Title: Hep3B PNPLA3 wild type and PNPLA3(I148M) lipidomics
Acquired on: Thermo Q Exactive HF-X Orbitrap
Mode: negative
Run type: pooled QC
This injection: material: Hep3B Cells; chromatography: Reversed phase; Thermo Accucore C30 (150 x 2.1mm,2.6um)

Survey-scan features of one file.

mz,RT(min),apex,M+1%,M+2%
636.4822,11.30,5.8e5,61,-
1455.0257,11.30,4.1e5,-,-
878.5915,11.32,1.1e6,-,-
870.5483,11.32,9.2e5,-,-
1504.0385,11.33,9.6e5,85,55
802.5608,11.36,6.0e7,49,13
760.5139,11.36,1.1e7,44,12
721.5031,11.36,2.8e6,41,18
879.5950,11.36,6.3e5,-,-
1625.0639,11.36,5.3e5,80,-
231.9313,11.39,2.0e6,-,-
953.5373,11.39,1.5e6,56,15
764.5891,11.39,6.4e5,-,-
885.5502,11.40,1.5e8,53,17
1651.0791,11.40,2.2e6,119,56
1643.1102,11.40,1.1e6,93,55
1772.1052,11.40,7.1e5,124,80
214.4640,11.40,6.3e5,-,-
764.1232,11.40,4.1e5,184,-
893.2755,11.40,4.0e5,-,-
1617.0939,11.40,3.7e5,-,-
764.5239,11.42,1.4e8,49,13
832.5112,11.42,2.0e6,49,-
1530.0520,11.42,1.8e6,84,44
877.9254,11.42,3.6e5,-,-
1522.0840,11.43,1.6e6,89,-
747.5188,11.45,2.6e7,45,14
1548.1003,11.45,4.5e5,-,-
911.5656,11.48,3.2e6,55,17
871.5514,11.48,4.5e5,-,-
848.5446,11.48,3.9e5,58,-
786.5294,11.49,8.7e6,49,-
1549.1043,11.49,3.9e5,50,-
828.5763,11.52,2.3e7,50,14
790.5388,11.52,1.1e7,48,15
714.5083,11.55,2.3e7,45,12
761.5800,11.55,1.3e6,-,-
782.4961,11.55,5.7e5,43,18
861.5497,11.58,1.4e6,51,-
762.5831,11.59,5.6e5,30,-
773.5342,11.63,9.2e6,48,14
810.5294,11.64,2.1e7,51,14
808.5114,11.64,1.1e6,45,-
740.5243,11.65,3.7e7,47,12
746.5136,11.68,3.4e6,-,-
726.5086,11.70,3.9e5,46,-
836.5447,11.71,7.2e6,50,15
840.5772,11.71,5.1e5,60,-
764.5451,11.74,5.5e6,45,11
797.5356,11.74,1.3e6,50,19
772.5293,11.77,1.3e6,-,-
865.5917,11.77,1.1e6,57,-
797.6047,11.79,3.8e7,47,13
873.5502,11.79,6.9e5,48,-
796.5986,11.80,2.4e6,-,-
752.5239,11.80,1.7e6,46,13
737.5836,11.80,9.7e5,37,11
878.5918,11.83,1.3e6,58,21
896.5635,11.84,5.9e5,54,-
824.5453,11.84,5.7e5,-,-
790.5621,11.86,2.1e7,48,13
858.5493,11.86,6.4e5,47,16
1096.6997,11.87,6.0e5,62,34
852.5762,11.89,4.7e6,57,-
709.5522,11.92,3.5e6,42,11
855.5950,11.93,3.2e6,30,-
1099.2718,11.93,4.3e5,94,106
740.5243,11.97,1.2e7,42,12
854.5913,11.97,6.5e6,-,-
775.5502,11.97,2.5e6,-,-
816.5768,11.99,7.2e6,49,15
702.5084,11.99,3.7e6,42,10
801.5657,11.99,2.4e6,-,-
764.5238,12.00,3.1e7,49,-
887.5657,12.02,1.0e7,53,16
832.5110,12.02,9.9e5,51,-
911.5656,12.03,1.1e6,60,-
841.5797,12.05,6.2e5,-,-
766.5384,12.07,1.7e7,46,13
728.5241,12.10,6.4e6,44,11
722.5135,12.10,2.1e6,48,12
840.5763,12.10,1.2e6,-,-
582.5103,12.16,3.1e7,40,8
650.4978,12.16,1.5e7,41,9
778.5388,12.16,2.7e6,50,13
536.5046,12.16,2.6e6,40,8
599.5004,12.16,9.1e5,44,9
752.5239,12.18,1.4e7,46,13
572.4815,12.18,1.4e6,43,31
820.5112,12.18,5.8e5,42,12
748.5292,12.19,2.7e6,44,-
774.5292,12.23,1.6e6,42,-
812.5452,12.25,8.7e6,48,14
836.5444,12.25,1.6e6,52,25
899.5659,12.25,1.1e6,55,24
814.6009,12.25,8.5e5,30,-
248.9602,12.34,2.8e6,5,1
813.5973,12.38,1.6e6,-,-
754.5397,12.38,8.2e5,43,18
793.6290,12.38,7.1e5,51,-
687.4972,12.38,6.3e5,42,13
842.5934,12.43,8.9e5,-,-
838.5972,12.43,4.1e5,59,-
904.6071,12.44,1.4e6,50,-
676.5136,12.44,9.6e5,56,-
843.5934,12.44,8.4e5,42,9
713.5128,12.44,5.7e5,-,-
775.5977,12.46,1.3e7,47,12
715.5749,12.46,7.2e5,44,11
878.5918,12.47,6.3e6,55,-
880.6065,12.47,4.4e6,52,14
913.5812,12.47,2.0e6,56,18
608.5258,12.47,1.7e6,43,9
1509.1583,12.47,3.6e5,73,-
846.5486,12.49,2.0e6,46,16
778.5609,12.50,9.9e7,46,13
740.5241,12.50,3.5e6,45,-
718.5402,12.50,2.0e6,52,14
1512.1198,12.50,1.3e6,87,50
1538.1365,12.53,4.2e6,91,44
887.5653,12.54,4.4e6,55,-
793.5571,12.54,1.7e6,-,-
906.6227,12.54,1.1e6,57,-
794.5506,12.54,7.4e5,40,-
872.5631,12.56,5.1e6,-,-
1632.1391,12.56,5.5e5,-,-
804.5765,12.57,3.2e8,49,14
816.5535,12.57,4.8e6,62,-
804.9935,12.57,1.0e6,82,-
804.1804,12.57,6.5e5,122,-
201.1434,12.57,6.0e5,-,-
201.1494,12.57,5.9e5,-,-
1564.1522,12.60,1.2e7,91,50
766.5398,12.60,4.8e6,53,17
745.5585,12.60,3.6e6,25,-
804.6647,12.60,2.4e6,42,-
804.1572,12.60,1.1e6,187,-
934.5355,12.60,8.1e5,41,-
873.5668,12.62,2.1e6,33,18
1550.1166,12.62,1.4e6,105,72
1633.1432,12.62,4.2e5,77,-
790.5398,12.63,4.4e7,47,14
811.2668,12.63,1.2e6,-,-
797.9694,12.63,1.1e6,-,-
214.4654,12.63,6.1e5,-,-
798.9591,12.63,6.0e5,-,-
812.2830,12.63,5.2e5,-,-
858.5273,12.63,4.4e5,-,-
804.3897,12.63,3.7e5,-,-
214.4625,12.66,5.4e5,-,-
772.5944,12.66,4.8e5,58,-
805.0178,12.67,5.9e5,-,-
821.5683,12.67,4.6e5,54,-
1576.1338,12.67,4.6e5,141,79
1590.1675,12.69,5.9e6,103,51
690.5079,12.69,1.8e6,46,-
830.5184,12.69,8.3e5,-,-
937.6110,12.69,6.7e5,-,-
1658.1588,12.69,4.6e5,87,48
831.0450,12.69,4.3e5,-,-
834.6026,12.70,8.4e5,-,-
838.5604,12.72,1.3e6,56,22
830.5921,12.73,1.6e8,50,15
898.5794,12.73,2.9e6,51,-
1616.1829,12.73,2.5e6,98,59
889.5820,12.73,1.1e6,51,-
1658.1521,12.73,3.7e5,-,-
770.5705,12.75,2.9e6,49,15
830.1605,12.75,5.2e5,188,-
837.6093,12.75,5.0e5,-,-
823.6615,12.75,4.4e5,-,-
818.5705,12.77,1.8e6,49,23
960.5507,12.77,4.7e5,-,-
863.5657,12.79,4.6e6,50,19
1476.0992,12.79,1.1e6,85,38
900.5852,12.79,4.9e5,-,-
584.5260,12.79,4.5e5,-,-
748.5282,12.79,4.4e5,-,-
716.5239,12.80,6.6e7,45,10
1502.1159,12.80,2.3e6,94,51
801.6137,12.80,1.2e6,47,-
1434.0543,12.80,4.8e5,66,-
214.4618,12.80,4.0e5,-,-
880.6072,12.82,1.9e6,-,-
784.5125,12.82,1.3e6,45,18
792.5790,12.83,4.4e5,-,-
1460.0690,12.85,9.4e5,86,55
881.6112,12.86,1.2e6,36,-
1528.1308,12.89,2.5e6,88,53
736.6818,12.89,4.3e5,-,-
748.4675,12.89,4.1e5,-,-
742.5398,12.91,2.1e8,45,12
1486.0841,12.91,3.4e6,96,46
872.4973,12.91,5.9e5,49,-
901.5807,12.91,5.6e5,69,-
854.5917,12.92,1.0e7,56,-
810.5272,12.92,4.0e6,47,-
762.5294,12.92,7.4e5,40,-
1173.2909,12.95,3.6e5,112,88
792.5541,12.97,1.6e7,51,16
1510.0840,12.97,2.1e6,88,46
214.4609,12.97,4.2e5,-,-
1027.8657,12.98,4.8e6,64,23
1552.1317,12.98,1.4e6,91,44
581.5263,12.98,8.5e5,-,-
1560.0994,12.98,4.9e5,96,-
814.5604,13.01,1.4e6,51,-
749.5338,13.01,1.2e6,50,-
1095.8538,13.01,9.0e5,68,-
766.5395,13.02,2.8e8,49,13
834.5271,13.02,5.7e6,43,16
1526.1155,13.02,9.0e5,107,-
725.6422,13.02,8.9e5,-,-
889.5823,13.02,8.6e5,71,24
896.4966,13.02,8.0e5,61,-
1576.1300,13.02,4.9e5,89,-
818.5913,13.02,3.9e5,-,-
1534.0843,13.04,6.8e6,90,47
766.1550,13.04,9.7e5,-,-
1556.0765,13.04,9.5e5,90,46
772.7582,13.04,8.7e5,-,-
760.3960,13.04,8.5e5,-,-
880.5266,13.04,4.8e5,76,-
902.5153,13.04,4.3e5,45,-
761.3864,13.04,3.9e5,-,-
582.5293,13.04,3.9e5,-,-
788.5449,13.05,1.4e7,50,14
766.4566,13.05,1.8e6,50,15
1007.8979,13.05,1.3e6,63,25
819.5719,13.05,4.6e5,-,-
773.7740,13.05,4.1e5,-,-
596.5258,13.07,7.6e5,51,-
913.5809,13.07,4.2e5,65,-
584.5255,13.08,5.1e5,45,-
775.5501,13.12,3.5e6,50,15
860.5422,13.12,4.5e5,63,-
856.6055,13.15,3.2e6,50,-
898.5793,13.20,9.2e5,52,17
810.5275,13.26,1.6e6,48,-
878.5138,13.26,3.8e5,43,-
742.5400,13.27,3.1e7,45,13
730.5400,13.28,1.1e6,46,-
797.6034,13.36,8.9e5,53,17
793.6292,13.36,6.7e5,49,13
802.5611,13.36,4.3e5,50,-
889.5816,13.37,4.4e6,55,18
813.5976,13.37,1.6e6,49,-
1277.8095,13.39,4.7e5,79,35
774.5450,13.42,2.4e6,-,-
754.5396,13.42,1.3e6,47,-
789.6131,13.46,4.0e5,49,16
780.5559,13.49,8.7e5,48,12
792.5781,13.55,1.5e6,51,-
1124.7312,13.55,5.5e5,66,29
762.5662,13.63,3.7e5,47,-
756.5554,13.64,2.5e6,45,16
794.5704,13.64,1.8e6,43,13
818.5932,13.66,5.8e6,49,-
792.5560,13.66,3.1e6,50,-
844.6079,13.66,2.1e6,49,16
700.5290,13.66,8.4e5,46,11
883.6266,13.66,4.7e5,35,-
768.5555,13.67,1.8e7,47,13
730.5399,13.67,5.4e6,45,12
836.5426,13.67,1.0e6,58,-
1176.7625,13.67,5.1e5,71,25
788.5827,13.67,4.4e5,-,-
882.6233,13.72,8.3e5,-,-
858.6140,13.72,4.9e5,-,-
726.5453,13.73,5.4e5,43,15
820.5971,13.81,9.5e5,45,15
750.5451,13.84,3.1e6,46,12
780.5556,13.87,2.4e6,53,15
888.6246,13.87,5.9e5,55,19
1150.7472,13.90,5.2e5,70,30
610.5418,13.91,3.9e6,39,10
678.5294,13.91,3.0e6,42,11
248.9603,13.99,4.4e6,-,-
790.5972,14.02,9.1e5,47,9
226.9782,14.02,4.2e5,8,-
1235.7993,14.02,4.2e5,75,30
794.5713,14.13,7.0e6,50,14
862.5589,14.13,5.0e5,47,16
844.5851,14.16,1.0e6,54,-
891.5971,14.16,3.6e5,65,19
768.5556,14.19,1.2e7,50,-
836.5427,14.19,7.9e5,61,-
1397.8521,14.19,3.6e5,78,33
704.5450,14.23,9.1e5,46,9
829.6447,14.25,2.9e6,53,15
636.5574,14.25,1.3e6,41,10
756.5552,14.28,6.0e5,53,16
803.6290,14.32,3.6e6,50,15
818.5721,14.32,4.9e5,54,-
820.5867,14.34,3.6e6,54,-
908.6389,14.34,3.9e5,-,-
874.5785,14.35,4.7e5,46,18
718.5397,14.37,1.9e6,41,13
800.6269,14.37,5.1e5,49,16
806.5922,14.38,8.6e6,48,15
926.6105,14.40,7.7e5,55,20
770.5709,14.41,2.2e7,47,13
838.5584,14.41,1.0e6,54,16
888.6238,14.41,6.4e5,52,21
923.6473,14.41,4.3e5,52,-
858.6232,14.43,1.6e7,53,16
855.6600,14.43,7.5e6,55,16
795.6377,14.43,3.7e5,62,-
816.5763,14.44,6.6e5,57,-
832.6080,14.46,3.1e7,53,15
1532.1625,14.47,5.5e5,102,63
744.5556,14.49,6.5e7,46,12
812.5429,14.49,3.1e6,45,14
1490.1169,14.49,5.3e5,96,57
852.6580,14.49,4.8e5,63,-
880.5304,14.49,4.8e5,48,16
874.5129,14.50,4.7e5,44,-
609.5577,14.51,1.2e6,46,11
842.5918,14.51,9.6e5,54,-
820.5867,14.53,4.4e6,51,15
1381.8569,14.53,1.1e6,91,44
782.5710,14.53,7.5e5,49,16
900.5952,14.57,1.5e6,54,-
1194.7732,14.57,1.1e6,71,35
793.6294,14.57,6.2e5,51,-
846.6007,14.62,4.4e5,55,18
677.5453,14.63,8.7e5,42,-
829.6449,14.69,3.6e6,54,16
794.5712,14.71,4.1e6,52,27
826.6418,14.71,4.8e5,62,18
1355.8412,14.75,7.3e5,81,41
1178.7785,14.95,4.3e6,71,29
1246.7650,14.95,5.2e5,72,30
770.5712,15.04,2.9e6,50,13
843.6602,15.06,2.1e6,54,17
802.5765,15.09,9.6e5,55,-
1279.8254,15.13,4.8e5,72,31
1152.7627,15.16,2.6e6,67,29
639.5208,15.19,1.8e6,42,10
745.6106,15.21,2.3e6,56,13
293.1759,15.21,6.0e5,19,-
467.4468,15.21,5.7e5,31,7
481.4626,15.21,5.4e5,34,7
248.9602,15.22,1.5e7,5,1
665.5366,15.22,5.0e6,45,11
729.6157,15.22,1.3e6,50,13
384.9353,15.22,7.0e5,10,-
725.6419,15.22,6.6e5,44,10
709.5439,15.22,5.0e5,34,12
316.9478,15.22,5.0e5,-,-
228.9055,15.22,4.8e5,-,-
378.9184,15.22,3.9e5,-,-
689.5366,15.25,4.1e5,50,12
796.5868,15.27,7.2e5,-,-
758.5709,15.29,5.3e5,48,13
822.6027,15.31,7.7e5,53,15
870.6686,15.33,7.7e5,56,17
728.5608,15.33,4.9e5,45,-
226.9782,15.38,6.0e5,5,-
817.6453,15.39,8.6e5,53,15
778.5763,15.47,1.8e6,52,13
1178.7782,15.48,7.3e5,77,43
732.5767,15.50,2.2e6,48,12
1263.8304,15.50,6.6e5,69,31
664.5891,15.51,1.9e6,44,11
890.6398,15.53,5.9e5,55,42
638.5733,15.58,1.7e6,44,10
706.5609,15.58,1.6e6,43,12
843.6604,15.64,1.4e6,51,18
872.6162,15.65,4.0e5,67,25
680.5760,15.67,9.0e5,44,33
707.5952,15.67,6.8e5,45,14
1016.7260,15.67,4.0e5,70,21
690.6045,15.68,1.7e7,46,12
758.5920,15.68,1.2e7,48,13
644.5984,15.68,8.7e5,42,13
854.6731,15.71,5.1e6,50,16
922.6606,15.71,9.2e5,56,16
638.5731,15.73,2.2e6,41,10
706.5606,15.73,1.7e6,50,10
925.6631,15.74,2.7e6,61,19
813.5979,15.74,2.1e6,49,-
797.6559,15.74,1.1e6,45,19
713.6205,15.74,1.0e6,55,13
793.6291,15.74,9.1e5,52,15
781.6082,15.74,8.1e5,52,12
725.6416,15.74,6.8e5,51,13
857.6758,15.76,3.3e7,55,17
993.6505,15.76,7.2e5,56,17
797.6031,15.77,9.8e5,-,-
772.5866,15.82,3.6e6,47,14
798.6027,15.83,4.9e6,47,14
664.5889,15.88,6.0e6,45,11
732.5764,15.88,4.1e6,49,11
1166.7784,15.88,9.2e5,64,23
846.6006,15.88,5.6e5,46,-
618.5826,15.88,3.6e5,42,-
828.6577,15.91,3.6e6,51,14
896.6446,15.91,6.9e5,54,16
861.6422,15.95,5.8e5,30,-
